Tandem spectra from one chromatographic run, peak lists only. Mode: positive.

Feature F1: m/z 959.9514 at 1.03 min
dominant [over 40%]: 959.9638
minor [up to 10%]: 957.9986; 921.5952; 889.0789; 884.4027; 876.7897; 866.7645; 839.7605; 827.5721; 812.8207; 763.9343; 440.8741; 419.3704; 301.1854

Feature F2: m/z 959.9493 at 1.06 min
dominant [over 40%]: 957.9578; 935.0453; 885.3027; 878.1046; 876.8370; 832.0786; 828.6661; 794.8710; 783.3148; 761.0931; 740.3116; 735.3271; 639.0576; 521.8749; 167.0770

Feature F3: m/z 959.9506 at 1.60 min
dominant [over 40%]: 958.0085; 957.9672; 895.7081; 854.8871; 831.2749; 797.2070; 763.1479; 712.8926; 583.7419; 462.4831; 363.2367; 287.7875

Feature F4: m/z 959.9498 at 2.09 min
dominant [over 40%]: 876.4302; 869.1333; 864.9196; 834.8364; 776.0068; 763.1753; 754.3706; 710.4025; 690.0736; 624.8284; 612.8321; 540.7845; 480.4774; 461.0076; 279.1823; 107.9667

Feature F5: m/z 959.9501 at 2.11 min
dominant [over 40%]: 957.9847; 933.1470; 881.4099; 877.2432; 870.8942; 859.2685; 851.7879; 826.6559; 817.9921; 815.0178; 811.2947; 811.1983; 628.8594; 602.8268; 301.1783; 297.0786; 211.0974

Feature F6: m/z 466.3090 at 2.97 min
dominant [over 40%]: 430.2960; 412.2839
intermediate [10 to 40%]: 448.3056; 431.2995; 413.2897; 337.2542
minor [up to 10%]: 466.3144; 463.1866; 449.3091; 338.2543; 319.2421; 305.1696; 227.1435; 209.1320; 169.0967

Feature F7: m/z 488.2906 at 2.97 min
dominant [over 40%]: 471.2843; 470.2831; 445.1638; 396.7019; 374.2241; 370.2421; 355.0108; 343.1527; 341.6832; 332.9870; 323.1458; 317.0781; 307.0879; 304.1528; 276.1411; 270.0858; 262.1059; 252.1680; 229.1145; 227.0975; 222.0569; 189.0883

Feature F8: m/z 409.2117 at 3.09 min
dominant [over 40%]: 407.2027
intermediate [10 to 40%]: 391.2076; 390.2092; 389.1924; 370.0427; 365.1940; 330.1635; 320.1686; 304.0276; 285.1530; 283.1099; 281.1642; 233.1142; 199.0762; 195.1003; 194.0878; 190.0790; 173.0933; 166.0878; 163.0749; 153.0645; 139.0784

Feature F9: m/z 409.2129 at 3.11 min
dominant [over 40%]: 409.2184
intermediate [10 to 40%]: 407.2043; 389.1951
minor [up to 10%]: 406.2244; 393.1932; 390.2090; 377.9872; 373.1953; 363.1378; 347.1769; 324.1087; 315.1718; 293.1411; 247.1488; 240.9705; 239.1360; 233.1092; 231.0706; 195.0224; 151.0765; 149.0626; 139.0643

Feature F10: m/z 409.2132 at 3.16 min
dominant [over 40%]: 407.2018; 391.2092; 390.2122
intermediate [10 to 40%]: 406.1946; 359.1891; 356.1890; 343.1476; 335.1512; 332.1710; 329.1353; 323.1349; 291.1215; 266.1078; 265.1400; 265.1076; 255.1411; 252.9902; 235.1311; 195.1086; 169.1115; 165.0532; 141.0948

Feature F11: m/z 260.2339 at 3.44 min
dominant [over 40%]: 260.2372
intermediate [10 to 40%]: 258.2755; 181.1194; 101.9521
minor [up to 10%]: 228.1093; 220.9313; 217.1374; 199.0819; 187.0645; 171.1171; 164.9689; 157.0945; 152.9341; 146.0864; 145.0634; 145.0346; 144.9795; 143.9986; 135.0382; 117.0725; 102.0948; 55.0076

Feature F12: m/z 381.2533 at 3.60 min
dominant [over 40%]: 379.2430; 379.1761; 354.8756; 349.9698; 347.3016; 315.1974; 314.1608; 313.1713; 305.9324; 305.1288; 301.2232; 299.1990; 293.1740; 281.9458; 247.1301; 244.9354; 203.1803; 192.0874; 169.0119; 145.0802; 133.1024; 105.0667

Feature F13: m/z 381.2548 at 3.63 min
dominant [over 40%]: 379.2412
intermediate [10 to 40%]: 378.2321; 367.1542; 361.0286; 351.1140; 345.1982; 343.2263; 339.1200; 335.8987; 333.2085; 316.2103; 305.1299; 301.0782; 273.1429; 247.0926; 235.1029; 221.9884; 217.0866; 163.0750; 138.0640; 113.0653; 109.0697

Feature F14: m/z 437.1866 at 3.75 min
dominant [over 40%]: 435.2341; 349.1662; 319.1547
intermediate [10 to 40%]: 435.3211; 435.1883; 406.4212; 359.9969; 350.2158; 342.1542; 335.1623; 311.1591; 301.1318; 293.1571; 265.1111; 247.1253; 239.1613; 239.1208; 238.1154; 238.0325; 237.1551; 203.1520; 195.1060

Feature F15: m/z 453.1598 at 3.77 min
dominant [over 40%]: 453.1661
minor [up to 10%]: 451.2409; 450.2000; 421.2230; 393.1975; 391.1795; 373.1892; 357.2155; 343.1159; 333.0960; 333.0379; 317.2164; 239.0931; 237.1092; 231.0983; 215.0135; 206.0845; 192.9989; 184.9447; 169.1051; 163.0726; 147.0841

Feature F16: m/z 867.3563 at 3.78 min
dominant [over 40%]: 453.1669
intermediate [10 to 40%]: 455.1674; 454.1706
minor [up to 10%]: 456.1686

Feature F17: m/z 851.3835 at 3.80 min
dominant [over 40%]: 437.1940
intermediate [10 to 40%]: 439.2011; 438.1964

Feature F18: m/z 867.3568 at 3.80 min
dominant [over 40%]: 453.1667
intermediate [10 to 40%]: 455.1682; 454.1693
minor [up to 10%]: 437.1924

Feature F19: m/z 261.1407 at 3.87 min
dominant [over 40%]: 261.1441
intermediate [10 to 40%]: 259.1288; 245.1582; 205.1245; 203.1063
minor [up to 10%]: 259.2819; 234.1610; 233.1553; 231.1857; 227.1394; 221.1059; 219.1016; 218.1299; 205.1573; 189.0923; 177.0938; 175.0734; 173.0594; 170.0589; 169.0611; 146.0728; 133.9834

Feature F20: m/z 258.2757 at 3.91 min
dominant [over 40%]: 258.2779; 256.2621; 239.0653; 216.0829; 209.1040; 207.1752; 189.0898; 164.0678; 153.1804; 113.0971; 112.0855; 110.0217; 107.0887
intermediate [10 to 40%]: 219.1393; 219.1010; 213.1062; 183.9850; 181.1238; 175.0629; 147.1178; 137.0999; 134.8348

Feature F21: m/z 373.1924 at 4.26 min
dominant [over 40%]: 373.1964
intermediate [10 to 40%]: 329.1723; 288.1591; 287.1566; 251.9816
minor [up to 10%]: 371.2489; 357.2721; 348.1556; 339.1892; 301.1703; 277.1410; 255.2272; 251.1293; 239.1763; 239.1239; 235.0878; 232.1128; 163.1107; 151.1281; 149.0968; 138.9988; 123.0453

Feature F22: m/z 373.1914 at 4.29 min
dominant [over 40%]: 295.0880; 288.9840; 287.1609; 229.1329
intermediate [10 to 40%]: 370.3418; 365.3185; 359.1328; 296.0369; 294.2077; 293.2049; 288.0881; 285.9402; 261.0854; 247.1303; 240.9617; 232.9230; 189.0883; 167.0384; 163.1587; 155.1028; 136.0509; 114.9439

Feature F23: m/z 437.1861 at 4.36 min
dominant [over 40%]: 435.2877; 435.2284; 434.2859; 405.7716; 293.1433; 277.1295; 263.0765; 223.0961; 211.0974; 148.9922
intermediate [10 to 40%]: 425.9251; 417.2356; 360.8961; 358.2279; 333.2048; 276.1641; 261.9640; 258.0743; 227.1124; 208.0863; 205.0599; 181.1317

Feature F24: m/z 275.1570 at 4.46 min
dominant [over 40%]: 273.1444
intermediate [10 to 40%]: 273.0930; 247.1397; 247.0677; 244.9606; 234.1793; 226.1824; 225.1790; 219.0913; 218.9626; 210.1126; 210.0261; 209.1559; 203.1067; 191.9772; 187.0744; 161.9106; 155.1086; 123.1181; 119.0861; 109.9069; 105.0705

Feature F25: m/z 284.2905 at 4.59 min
dominant [over 40%]: 282.2900; 282.1897; 267.1499; 251.1006; 250.9713; 248.1448; 241.1840; 205.1909; 205.0769; 171.1142; 169.0972; 159.1191; 153.0005; 132.0849; 124.1204

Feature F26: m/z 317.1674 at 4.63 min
dominant [over 40%]: 317.1716; 315.2249
intermediate [10 to 40%]: 239.1121
minor [up to 10%]: 297.2329; 287.1866; 283.0697; 277.8966; 271.1301; 270.0006; 258.2821; 253.9630; 245.0815; 240.1373; 234.9136; 229.1233; 219.1774; 214.9200; 201.1258; 127.1207; 119.0512; 104.9969; 75.9422

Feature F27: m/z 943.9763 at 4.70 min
dominant [over 40%]: 893.2195; 892.2324; 879.3251; 877.7678; 868.1708; 863.7372; 861.1946; 791.1210; 784.8357; 776.3169; 771.4059; 735.2294; 706.7578; 678.1679; 677.8103; 532.1364; 480.1805; 404.0331; 371.0236; 317.1771; 193.0845; 166.0853

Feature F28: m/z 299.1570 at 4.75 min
dominant [over 40%]: 299.1613
minor [up to 10%]: 297.1447; 284.2798; 279.9740; 257.2565; 242.1152; 240.9874; 239.0190; 238.0660; 227.1002; 225.0921; 222.1101; 221.0761; 219.0993; 192.0625; 187.0263; 183.1300; 175.1101; 169.1230; 163.0800; 147.0791; 110.9546

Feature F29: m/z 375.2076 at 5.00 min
dominant [over 40%]: 373.1986; 329.1732; 248.1317; 247.1302
intermediate [10 to 40%]: 359.2227; 357.1962; 352.9695; 337.2457; 337.0154; 335.1763; 329.2057; 327.3269; 309.2482; 267.0893; 258.9413; 233.1080; 219.1773; 216.1324; 181.0807; 173.0749; 153.0866; 119.0837

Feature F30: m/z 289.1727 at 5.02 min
dominant [over 40%]: 287.1624
intermediate [10 to 40%]: 287.3154; 273.2202
minor [up to 10%]: 273.2476; 273.1789; 236.1415; 230.9677; 228.2114; 227.1663; 222.9444; 221.9411; 220.9290; 209.1183; 196.8081; 158.1171; 153.1384; 148.1043; 146.1152; 146.0983; 136.9740; 122.0097; 98.0572

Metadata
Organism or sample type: Cyanobacteria
MS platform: maXis
Preparation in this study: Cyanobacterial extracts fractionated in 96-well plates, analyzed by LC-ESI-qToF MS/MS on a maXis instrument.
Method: LC-ESI-qToF MS/MS, maXis
Project: Cyanobacteria
